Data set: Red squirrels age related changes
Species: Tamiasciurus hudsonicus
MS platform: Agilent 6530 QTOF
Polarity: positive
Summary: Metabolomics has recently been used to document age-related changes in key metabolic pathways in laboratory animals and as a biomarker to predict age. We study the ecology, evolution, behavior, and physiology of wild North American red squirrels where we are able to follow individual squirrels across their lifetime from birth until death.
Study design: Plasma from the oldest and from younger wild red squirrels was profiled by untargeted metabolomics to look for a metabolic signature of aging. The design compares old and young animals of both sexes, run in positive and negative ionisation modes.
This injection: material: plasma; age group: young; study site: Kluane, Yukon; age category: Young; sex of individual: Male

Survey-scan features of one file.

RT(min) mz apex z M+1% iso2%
22.10 329.268 7.9e3 - - -
22.10 534.355 6.2e3 - - -
22.10 407.334 4.9e3 - - -
22.10 437.310 4.6e3 - - -
22.10 398.361 4.1e3 - - -
22.11 548.296 1.1e4 2 95 -
22.11 512.415 1.1e4 1 33 -
22.11 436.770 6.4e3 - - -
22.11 978.638 6.3e3 - - -
22.11 548.301 1.8e4 2 59 -
22.11 288.634 1.2e4 - - -
22.11 807.964 8.5e3 2 86 -
22.11 801.988 8.1e3 2 87 -
22.11 456.405 7.6e3 - - -
22.11 289.632 5.6e3 - - -
22.11 806.966 4.2e3 - - -
22.11 547.801 3.5e3 - - -
22.12 810.976 5.6e3 2 101 -
22.15 522.639 3.2e3 - - -
22.17 551.316 7.3e3 2 62 -
22.17 561.396 7.1e3 1 36 -
22.17 955.582 5.7e3 - - -
22.18 500.276 1.7e4 1 23 -
22.18 526.296 1.6e4 - - -
22.18 283.263 1.3e4 1 23 -
22.18 269.246 4.1e3 - - -
22.19 269.249 3.9e3 1 20 -
22.19 605.424 3.5e3 1 46 -
22.20 534.355 1.0e4 - - -
22.20 995.621 8.2e3 - - -
22.20 786.980 6.5e3 2 84 -
22.20 774.981 6.0e3 2 78 -
22.20 777.978 4.1e3 1 52 -
22.20 525.293 3.5e3 - - -
22.21 267.648 2.2e4 - - -
22.21 527.310 1.7e4 2 50 -
22.21 323.256 1.7e4 1 20 -
22.21 534.352 8.2e3 - - -
22.21 515.311 6.8e3 2 55 -
22.21 536.303 6.0e3 2 66 -
22.21 470.420 5.4e3 1 28 -
22.21 291.647 5.3e3 2 38 -
22.21 790.482 3.7e3 1 34 -
22.21 535.334 3.7e3 - - -
22.21 454.294 1.0e4 - - -
22.21 463.304 5.4e3 - - -
22.21 868.565 4.8e3 1 47 -
22.22 509.343 1.0e4 - - -
22.22 288.634 9.2e3 2 34 -
22.22 373.236 7.4e3 1 31 -
22.22 540.313 6.4e3 - - -
22.22 892.567 4.4e3 1 59 -
22.22 289.633 4.1e3 2 41 -
22.22 287.635 3.8e3 2 34 -
22.22 393.233 3.6e3 - - -
22.23 415.214 7.9e3 - - -
22.23 507.331 7.6e3 - - -
22.23 263.202 5.9e3 - - -
22.23 480.335 5.1e3 - - -
22.23 305.247 4.1e3 - - -
22.23 558.307 3.4e3 - - -
22.24 415.320 1.6e4 1 33 -
22.24 303.196 1.3e4 - - -
22.25 437.307 8.7e3 1 32 -
22.25 461.777 7.8e3 - - -
22.25 99.970 5.5e3 - - -
22.25 140.995 4.6e3 - - -
22.26 143.959 1.7e4 - - -
22.26 84.961 1.6e4 - - -
22.26 382.296 1.5e4 - - -
22.26 882.583 1.3e4 - - -
22.26 530.321 1.3e4 1 34 -
22.26 184.986 1.3e4 1 9 43
22.26 329.249 9.0e3 1 25 -
22.26 595.383 8.3e3 1 41 -
22.26 403.221 7.5e3 - - -
22.26 932.597 6.8e3 - - -
22.26 292.655 6.5e3 - - -
22.26 468.349 6.3e3 - - -
22.26 309.241 5.8e3 1 30 -
22.26 141.960 5.7e3 - - -
22.26 475.307 5.0e3 - - -
22.26 490.327 3.7e3 - - -
22.26 590.419 3.5e3 - - -
22.26 473.338 3.4e3 - - -
22.26 639.408 7.8e3 1 48 -
22.26 145.955 6.6e3 - - -
22.26 504.317 6.1e3 - - -
22.26 439.321 6.0e3 1 35 -
22.26 202.113 5.9e3 - - -
22.26 421.193 5.8e3 - - -
22.26 485.325 5.3e3 - - -
22.26 299.256 5.3e3 - - -
22.26 510.351 5.1e3 - - -
22.26 634.453 3.4e3 1 44 -
22.26 293.240 3.3e3 - - -
22.26 222.625 3.3e3 - - -
22.26 363.254 3.2e3 - - -
22.27 417.336 1.1e4 - - -
22.27 449.778 9.2e3 - - -
22.27 683.432 7.3e3 - - -
22.27 592.335 4.7e3 - - -
22.27 980.649 4.1e3 1 57 -
22.28 524.301 1.9e4 2 61 -
22.28 276.634 1.0e4 - - -
22.28 765.984 7.8e3 1 55 -
22.28 771.478 5.8e3 - - -
22.28 727.458 5.3e3 1 44 -
22.28 571.357 4.6e3 - - -
22.28 522.795 4.1e3 - - -
22.28 277.632 3.8e3 - - -
22.28 275.636 3.6e3 - - -
22.29 771.963 9.1e3 2 93 -
22.29 770.963 3.9e3 - - -
22.32 478.328 5.6e3 - - -
22.32 996.661 3.4e3 - - -
22.33 949.625 1.7e4 1 49 17
22.34 525.308 6.2e3 - - -
22.34 971.611 4.3e3 1 61 -
22.34 775.986 4.0e3 2 95 -
22.34 963.673 3.8e3 1 44 -
22.35 455.295 8.1e3 - - -
22.35 975.644 7.5e3 1 62 31
22.35 468.346 5.1e3 1 30 -
22.35 476.277 4.4e3 - - -
22.35 796.973 3.8e3 2 85 -
22.35 277.633 3.8e3 - - -
22.36 480.310 1.7e4 1 31 11
22.36 276.634 8.7e3 2 25 -
22.36 787.986 8.3e3 2 94 -
22.36 297.148 5.6e3 - - -
22.36 790.990 3.6e3 2 101 -
22.36 277.216 3.5e3 - - -
22.36 540.321 2.1e4 2 58 -
22.36 812.991 5.5e3 2 96 -
22.36 549.809 4.7e3 - - -
22.36 574.318 3.7e3 2 63 -
22.37 565.329 9.2e3 2 64 -
22.37 301.642 8.7e3 - - -
22.37 526.298 6.7e3 - - -
22.37 484.436 6.4e3 - - -
22.37 462.301 3.7e3 - - -
22.37 393.751 3.2e3 - - -
22.38 577.324 5.3e3 2 65 -
22.38 556.336 5.3e3 1 45 -
22.38 535.356 5.0e3 - - -
22.38 302.641 3.6e3 2 38 -
22.38 586.312 3.3e3 - - -
22.38 341.266 3.3e3 - - -
22.39 143.959 1.8e4 - - -
22.39 184.986 1.3e4 - - -
22.39 84.960 1.2e4 - - -
22.39 304.655 1.1e4 - - -
22.39 145.955 6.1e3 - - -
22.39 99.969 5.9e3 - - -
22.39 385.293 5.9e3 - - -
22.39 552.320 5.8e3 2 77 -
22.39 186.982 4.9e3 - - -
22.39 141.961 4.6e3 - - -
22.39 140.995 4.5e3 - - -
22.39 335.257 4.2e3 - - -
22.39 309.241 4.2e3 - - -
22.39 313.642 4.0e3 - - -
22.39 566.326 3.7e3 - - -
22.40 553.327 7.5e3 2 56 -
22.40 430.311 5.6e3 - - -
22.40 528.822 5.2e3 - - -
22.41 343.193 6.7e3 - - -
22.41 281.658 3.8e3 - - -
22.41 550.314 1.9e4 2 59 -
22.41 805.004 8.0e3 2 93 -
22.41 542.830 3.6e3 2 101 -
22.41 548.812 3.5e3 - - -
22.42 802.000 2.2e4 2 90 -
22.42 810.986 1.1e4 2 80 -
22.43 354.410 7.3e3 1 30 -
22.43 288.639 3.9e3 - - -
22.46 290.640 7.8e3 2 33 -
22.46 520.807 5.8e3 - - -
22.46 780.979 5.0e3 1 43 -
22.46 289.642 1.6e4 2 28 -
22.46 427.340 6.4e3 1 33 -
22.46 989.657 5.7e3 1 55 -
22.46 288.642 5.6e3 2 30 -
22.46 795.999 4.5e3 2 94 -
22.47 970.671 1.3e4 1 61 -
22.47 449.324 8.6e3 1 30 -
22.47 536.367 8.1e3 - - -
22.47 617.278 5.0e3 - - -
22.47 259.635 4.9e3 2 31 -
22.47 606.309 3.8e3 1 49 -
22.47 958.669 3.2e3 - - -
22.48 184.985 1.4e4 1 10 -
22.48 140.995 5.3e3 - - -
22.48 433.299 4.6e3 - - -
22.49 84.960 1.3e4 - - -
22.49 99.969 7.0e3 - - -
22.49 141.960 4.2e3 - - -
22.49 984.681 3.9e3 1 68 -
22.49 558.354 3.5e3 - - -
22.49 267.647 3.3e3 - - -
22.50 367.190 2.0e4 1 19 42
22.50 308.190 7.5e3 - - -
22.50 326.164 4.7e3 - - -
22.50 267.163 4.6e3 - - -
22.50 413.270 3.6e3 - - -
22.50 464.340 3.4e3 - - -
22.51 535.332 1.5e4 2 42 -
22.51 438.300 9.8e3 - - -
22.51 401.268 5.8e3 1 30 -
22.51 305.661 5.1e3 2 39 -
22.51 560.336 4.3e3 - - -
22.51 388.760 3.6e3 2 61 -
22.51 275.156 1.2e4 2 27 -
22.51 972.686 6.9e3 1 53 -
22.52 451.793 1.2e4 2 47 -
22.52 283.641 9.7e3 - - -
22.52 784.000 9.4e3 2 87 -
22.52 337.273 9.3e3 1 26 -
22.52 372.311 9.3e3 - - -
22.52 263.236 8.2e3 - - -
22.52 538.819 7.6e3 2 100 -
22.52 304.155 6.6e3 2 44 -
22.52 197.119 6.0e3 - - -
22.52 787.006 5.9e3 1 39 -
22.52 284.640 5.2e3 - - -
22.52 513.467 5.0e3 - - -
22.52 792.995 4.9e3 2 95 -
22.52 460.780 4.6e3 - - -
22.52 605.280 4.4e3 - - -
22.52 789.999 4.1e3 2 92 -
22.52 282.643 3.8e3 - - -
22.52 305.157 3.7e3 - - -
22.53 468.311 2.0e4 1 28 -
22.53 143.959 1.9e4 - - -
22.53 365.267 1.7e4 1 25 -
22.53 186.981 6.2e3 - - -
22.53 339.289 5.4e3 - - -
22.53 251.200 4.6e3 - - -
22.53 325.271 4.4e3 - - -
22.53 977.657 4.3e3 1 54 -
22.53 982.668 3.3e3 1 58 79
22.54 991.703 6.9e3 - - -
22.54 145.954 6.8e3 - - -
22.54 417.300 4.9e3 1 34 -
22.54 924.630 4.9e3 1 58 -
22.54 490.296 4.8e3 - - -
22.55 393.300 1.2e4 1 28 -
22.55 413.768 8.2e3 - - -
22.55 302.649 7.5e3 2 38 -
22.55 391.329 5.5e3 - - -
22.55 420.291 4.5e3 - - -
22.55 375.291 3.8e3 - - -
22.55 369.344 3.5e3 - - -
22.55 470.800 3.2e3 - - -
22.55 557.825 3.2e3 - - -
22.56 333.240 1.3e4 1 21 -
22.56 433.293 1.3e4 - - -
22.56 459.309 3.3e3 - - -
22.56 567.343 1.4e4 2 64 -
22.56 351.254 1.3e4 - - -
22.56 432.775 1.3e4 - - -
22.56 440.312 1.2e4 - - -
22.56 311.259 8.2e3 1 29 -
22.56 605.437 5.0e3 - - -
22.56 638.347 4.8e3 - - -
22.56 159.093 4.7e3 2 24 -
22.56 870.553 4.6e3 - - -
22.56 104.107 4.3e3 - - -
22.56 434.307 3.9e3 - - -
22.56 305.245 3.8e3 - - -
22.57 520.336 2.2e4 1 31 -
22.57 473.325 1.8e4 1 23 -
22.57 253.216 1.4e4 - - -
22.57 465.323 1.3e4 - - -
22.57 463.339 1.0e4 - - -
22.57 323.200 9.2e3 - - -
22.57 333.151 9.0e3 1 23 -
22.57 461.325 8.5e3 - - -
22.57 301.211 8.4e3 - - -
22.57 439.293 8.3e3 - - -
22.57 586.331 6.9e3 - - -
22.57 566.326 6.6e3 - - -
22.57 647.447 5.7e3 1 45 -
22.57 374.154 5.4e3 1 38 -
22.57 645.435 4.9e3 - - -
22.57 513.350 4.7e3 - - -
22.57 864.545 4.6e3 - - -
22.57 462.317 4.6e3 - - -
22.57 624.519 4.6e3 - - -
22.57 489.330 4.4e3 - - -
22.57 332.150 4.1e3 - - -
22.57 339.149 4.0e3 - - -
22.57 503.338 3.7e3 - - -
22.57 283.262 3.5e3 - - -
22.57 494.332 3.2e3 - - -
22.58 297.278 1.6e4 - - -
22.58 476.341 1.3e4 1 38 -
22.58 938.644 1.1e4 1 61 25
22.58 449.327 7.1e3 - - -
22.58 328.148 5.6e3 - - -
22.58 962.645 5.4e3 1 59 82
22.58 183.137 5.4e3 - - -
22.58 996.685 5.1e3 1 58 -
22.58 181.124 5.0e3 - - -
22.58 167.105 4.8e3 - - -
22.58 629.426 4.6e3 - - -
22.58 169.121 4.4e3 - - -
22.58 195.138 3.8e3 - - -
22.58 151.147 3.5e3 - - -
22.58 479.336 3.4e3 - - -
22.59 337.270 1.8e4 1 25 10
22.59 243.210 1.3e4 1 22 -
22.59 846.556 6.4e3 1 60 -
22.59 555.847 5.1e3 - - -
22.59 840.541 4.7e3 1 70 -
22.59 820.026 4.0e3 - - -
22.59 817.019 3.9e3 - - -
22.60 619.295 6.5e3 - - -
22.60 614.345 4.5e3 - - -
22.60 563.336 4.4e3 - - -
22.61 805.021 1.9e4 2 100 -
22.61 808.029 1.8e4 2 88 -
22.61 429.334 5.7e3 1 32 -
22.61 451.322 5.1e3 - - -
22.61 551.337 4.0e3 - - -
22.61 552.330 1.2e4 2 55 -
22.61 815.012 4.3e3 1 47 -
22.62 998.700 1.9e4 - - -
22.62 504.312 1.0e4 - - -
22.62 494.359 5.7e3 - - -
22.62 650.440 3.9e3 1 48 -
22.63 408.776 4.0e3 - - -
22.63 516.344 3.5e3 - - -
22.64 335.255 2.0e4 - - -
22.64 437.306 1.8e4 1 32 -
22.64 535.347 7.5e3 - - -
22.64 352.180 7.1e3 - - -
22.64 293.181 5.2e3 1 29 -
22.64 452.318 5.1e3 - - -
22.64 313.274 4.8e3 - - -
22.64 412.778 3.9e3 - - -
22.64 604.317 3.7e3 - - -
22.64 354.175 3.3e3 - - -
22.64 978.672 3.3e3 1 62 -
22.64 533.353 3.2e3 - - -
22.65 143.959 2.0e4 - - -
22.65 466.330 1.9e4 - - -
22.65 282.279 1.7e4 1 26 -
22.65 184.985 1.6e4 - - -
22.65 84.960 1.4e4 - - -
22.65 353.267 1.4e4 - - -
22.65 598.384 1.0e4 1 47 -
22.65 273.666 9.4e3 - - -
22.65 304.260 8.2e3 - - -
22.65 631.453 6.2e3 1 46 -
22.65 538.381 6.1e3 - - -
22.65 455.317 6.1e3 - - -
22.65 629.437 5.1e3 1 45 -
22.65 453.346 4.9e3 - - -
22.65 141.960 4.2e3 - - -
22.65 560.371 3.6e3 - - -
22.66 436.344 1.6e4 - - -
22.66 463.336 1.0e4 - - -
22.66 145.954 8.2e3 - - -
22.66 186.981 7.9e3 - - -
22.66 948.667 7.5e3 - - -
22.66 99.969 6.7e3 - - -
22.66 140.995 5.7e3 - - -
22.66 195.138 5.7e3 - - -
22.66 321.241 4.0e3 - - -
22.66 575.400 4.0e3 - - -
22.66 572.369 3.6e3 - - -
22.66 290.651 1.2e4 2 30 -
22.66 550.387 1.0e4 - - -
22.66 490.817 8.8e3 - - -
22.66 291.649 5.2e3 - - -
22.66 289.650 3.9e3 2 29 -
22.66 312.162 3.8e3 - - -
22.67 552.831 1.2e4 2 91 -
22.67 814.011 8.8e3 2 83 -
22.67 813.010 3.8e3 - - -
22.67 548.827 3.2e3 - - -
22.72 281.663 2.1e4 - - -
22.72 290.649 9.6e3 - - -
22.72 553.830 6.0e3 - - -
22.72 143.959 5.6e3 - - -
22.72 184.983 4.2e3 - - -
22.73 805.023 2.1e4 2 87 -
22.73 504.308 1.1e4 - - -
22.73 329.247 1.1e4 1 24 -
22.73 433.781 9.9e3 - - -
22.74 421.783 1.7e4 2 42 -
22.74 619.294 1.2e4 1 45 17
22.74 808.031 1.2e4 2 83 -
22.74 964.655 7.1e3 1 63 43
22.74 361.168 5.8e3 - - -
22.74 287.237 4.1e3 - - -
22.74 651.320 3.7e3 1 44 -
22.74 343.192 3.5e3 - - -
